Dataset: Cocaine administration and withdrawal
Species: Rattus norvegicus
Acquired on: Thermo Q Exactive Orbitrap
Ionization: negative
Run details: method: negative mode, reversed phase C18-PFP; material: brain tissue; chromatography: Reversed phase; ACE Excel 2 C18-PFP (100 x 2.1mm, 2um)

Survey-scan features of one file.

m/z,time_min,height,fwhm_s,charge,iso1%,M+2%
351.3,5.58,5.9e4,2,-,-,-
649.7,5.58,5.7e4,5,1,55,-
614.0,5.58,4.6e4,2,-,-,-
636.8,5.58,2.7e5,3,-,-,-
635.7,5.58,1.6e5,3,-,-,-
759.6,5.58,7.0e4,2,-,-,-
634.7,5.58,6.7e4,1,-,-,-
600.3,5.58,3.8e4,4,-,-,-
602.1,5.59,6.1e5,2,1,30,3
901.0,5.59,5.4e4,2,-,-,-
565.8,5.60,3.1e5,2,-,-,-
616.0,5.60,1.7e5,2,1,25,17
685.5,5.60,5.9e4,2,1,57,-
630.2,5.60,5.3e4,1,1,52,-
859.7,5.60,4.9e4,3,-,-,-
920.1,5.60,4.6e4,3,-,-,-
353.4,5.60,4.0e4,3,-,-,-
283.3,5.60,4.6e7,2,1,19,2
566.9,5.60,5.2e6,2,1,23,8
328.9,5.60,4.7e5,2,1,24,-
564.8,5.60,1.4e5,3,-,-,-
367.0,5.60,1.1e5,2,1,12,16
615.2,5.60,9.4e4,3,-,-,-
635.4,5.60,8.5e4,2,-,-,-
589.6,5.60,7.9e4,1,-,-,-
831.8,5.60,7.0e4,3,-,-,-
381.1,5.61,6.9e4,2,-,-,-
875.2,5.62,7.3e4,2,-,-,-
578.1,5.62,4.1e4,2,1,35,-
345.3,5.63,2.5e5,46,-,-,-
309.3,5.64,6.5e5,2,1,22,6
363.2,5.65,1.0e5,2,1,27,5
796.3,5.65,8.7e4,8,1,38,-
901.4,5.65,6.2e4,7,-,-,-
275.3,5.65,5.0e4,2,1,25,-
478.3,5.66,3.1e5,2,1,28,-
568.0,5.66,8.1e4,2,1,26,-
554.1,5.67,1.0e5,2,1,23,-
452.4,5.67,9.6e4,2,1,20,9
297.3,5.68,2.2e5,3,-,-,-
